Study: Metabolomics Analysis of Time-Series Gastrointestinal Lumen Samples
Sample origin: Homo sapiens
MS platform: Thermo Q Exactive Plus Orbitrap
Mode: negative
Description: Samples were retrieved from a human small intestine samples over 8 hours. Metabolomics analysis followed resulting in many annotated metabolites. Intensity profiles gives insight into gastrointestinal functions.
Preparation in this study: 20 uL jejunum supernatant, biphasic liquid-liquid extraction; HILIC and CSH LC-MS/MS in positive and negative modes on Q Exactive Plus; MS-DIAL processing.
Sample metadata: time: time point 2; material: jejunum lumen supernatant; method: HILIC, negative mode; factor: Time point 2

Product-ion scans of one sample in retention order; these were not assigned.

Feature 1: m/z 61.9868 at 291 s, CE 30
- STRONG: 61.9867

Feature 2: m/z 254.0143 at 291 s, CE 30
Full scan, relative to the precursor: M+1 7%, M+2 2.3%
- STRONG: 61.9868
- WEAK: 200.2995

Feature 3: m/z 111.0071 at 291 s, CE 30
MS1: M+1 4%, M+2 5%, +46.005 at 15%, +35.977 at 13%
- STRONG: 83.0120
- MEDIUM: 55.0174, 70.5433, 75.7060, 75.7377, 85.7476

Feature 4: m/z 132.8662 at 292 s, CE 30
- STRONG: 132.8661
- WEAK: 80.0486, 115.0020

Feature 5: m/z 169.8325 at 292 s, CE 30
- STRONG: 134.8637
- MEDIUM: 132.8660, 169.8326
- WEAK: 134.0456

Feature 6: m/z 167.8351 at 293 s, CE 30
- STRONG: 132.8662
- MEDIUM: 167.8351

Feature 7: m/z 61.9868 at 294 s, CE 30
- STRONG: 61.9868

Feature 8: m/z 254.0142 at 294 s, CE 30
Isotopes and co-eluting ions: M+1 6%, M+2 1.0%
- STRONG: 61.9867
- WEAK: 56.5526, 97.4812, 99.2892, 144.1957, 200.2989, 241.7071, 248.6215

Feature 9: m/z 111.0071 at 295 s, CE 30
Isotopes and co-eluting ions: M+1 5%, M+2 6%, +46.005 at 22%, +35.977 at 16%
- STRONG: 83.0124
- MEDIUM: 54.8295, 55.0174

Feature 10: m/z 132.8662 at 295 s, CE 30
- STRONG: 132.8662
- WEAK: 107.1174

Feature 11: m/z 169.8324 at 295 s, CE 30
- STRONG: 134.8636
- MEDIUM: 132.8660, 169.8327

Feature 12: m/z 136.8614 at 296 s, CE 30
- STRONG: 136.8611
- WEAK: 52.2600, 53.4711, 67.1157, 108.8982

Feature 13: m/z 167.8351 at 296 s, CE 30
- STRONG: 132.8661
- MEDIUM: 167.8353

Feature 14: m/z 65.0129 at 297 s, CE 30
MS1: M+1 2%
- STRONG: 65.0129
- WEAK: 64.0049

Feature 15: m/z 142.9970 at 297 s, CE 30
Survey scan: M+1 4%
- STRONG: 142.9970
- MEDIUM: 71.2467

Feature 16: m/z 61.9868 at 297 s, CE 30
- STRONG: 61.9867

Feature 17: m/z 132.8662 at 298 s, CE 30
- STRONG: 132.8662
- WEAK: 67.0264

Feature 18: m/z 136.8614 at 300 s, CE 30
- STRONG: 136.8611
- WEAK: 108.8983, 127.0629

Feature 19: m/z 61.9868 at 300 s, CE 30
- STRONG: 61.9867

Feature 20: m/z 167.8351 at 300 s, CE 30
- STRONG: 132.8661
- MEDIUM: 167.8349

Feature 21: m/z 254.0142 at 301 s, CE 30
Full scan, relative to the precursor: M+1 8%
- STRONG: 61.9868
- WEAK: 62.0613, 111.3228, 200.3006, 219.6637

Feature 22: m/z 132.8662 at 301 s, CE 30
- STRONG: 132.8661

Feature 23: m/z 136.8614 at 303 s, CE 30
- STRONG: 136.8611
- WEAK: 87.8883, 108.8983, 120.0104

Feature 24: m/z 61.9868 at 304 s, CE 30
- STRONG: 61.9867

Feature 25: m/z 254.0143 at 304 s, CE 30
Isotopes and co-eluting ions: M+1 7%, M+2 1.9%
- STRONG: 61.9868
- MEDIUM: 200.2975
- WEAK: 54.5935, 61.0333, 80.2812, 148.4367, 167.5527, 168.5591, 175.6509, 180.1210

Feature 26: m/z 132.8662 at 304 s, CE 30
- STRONG: 132.8661
- WEAK: 74.0829

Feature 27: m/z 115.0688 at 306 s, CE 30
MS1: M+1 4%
- STRONG: 115.0688
- WEAK: 64.9089

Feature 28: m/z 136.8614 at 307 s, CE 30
- STRONG: 136.8611
- WEAK: 72.2602, 76.6017, 79.2006, 82.6515, 93.4022, 98.8261, 133.8118

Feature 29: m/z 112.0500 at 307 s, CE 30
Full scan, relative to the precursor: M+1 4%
- STRONG: 112.0499
- WEAK: 53.8766, 60.3941, 97.1873

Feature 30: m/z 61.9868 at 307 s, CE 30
- STRONG: 61.9867

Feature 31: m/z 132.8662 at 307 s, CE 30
- STRONG: 132.8661
- WEAK: 96.0937

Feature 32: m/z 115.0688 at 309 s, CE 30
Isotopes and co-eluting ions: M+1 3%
- STRONG: 115.0688
- WEAK: 51.6320, 51.7239, 52.1762, 107.1512

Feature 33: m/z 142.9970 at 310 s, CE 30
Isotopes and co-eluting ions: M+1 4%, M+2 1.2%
- STRONG: 142.9970
- MEDIUM: 53.1153

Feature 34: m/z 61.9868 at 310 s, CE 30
- STRONG: 61.9867

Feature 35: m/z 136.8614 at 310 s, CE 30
- STRONG: 136.8611
- WEAK: 108.8981, 114.8817

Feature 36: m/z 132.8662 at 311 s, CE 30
- STRONG: 132.8661
- WEAK: 130.0778

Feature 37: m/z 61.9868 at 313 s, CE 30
- STRONG: 61.9867

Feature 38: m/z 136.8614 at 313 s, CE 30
- STRONG: 136.8611
- WEAK: 92.9184, 95.0380, 108.8980

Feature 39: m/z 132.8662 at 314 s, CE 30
- STRONG: 132.8661
- WEAK: 51.9395

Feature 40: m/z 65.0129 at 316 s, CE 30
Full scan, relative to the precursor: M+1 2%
- STRONG: 65.0129
- WEAK: 64.9441

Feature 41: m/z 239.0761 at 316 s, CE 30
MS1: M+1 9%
- STRONG: 51.0005, 116.9269, 132.8746, 186.8935, 194.9035, 194.9218, 219.0661, 223.0272

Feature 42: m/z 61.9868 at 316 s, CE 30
- STRONG: 61.9867

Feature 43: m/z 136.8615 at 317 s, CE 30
- STRONG: 136.8611
- WEAK: 52.4750, 52.4900, 53.1273, 56.3060, 79.1672, 84.1381, 92.9179, 108.8983, 121.3514

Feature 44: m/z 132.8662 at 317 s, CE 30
- STRONG: 132.8662

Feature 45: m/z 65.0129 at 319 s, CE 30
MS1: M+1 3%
- STRONG: 65.0129
- WEAK: 59.9851, 62.3184

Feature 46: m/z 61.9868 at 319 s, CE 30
- STRONG: 61.9868

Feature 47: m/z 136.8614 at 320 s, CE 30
- STRONG: 136.8611
- WEAK: 69.9223, 92.9186, 108.8982, 131.9196

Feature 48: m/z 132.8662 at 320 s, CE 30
- STRONG: 132.8661

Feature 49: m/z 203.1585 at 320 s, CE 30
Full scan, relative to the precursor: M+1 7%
- STRONG: 84.0131, 88.6466, 101.5573, 130.9820

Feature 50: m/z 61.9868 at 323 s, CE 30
- STRONG: 61.9867

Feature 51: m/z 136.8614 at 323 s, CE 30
- STRONG: 136.8611
- WEAK: 59.8423, 69.1176, 108.8982, 134.0022
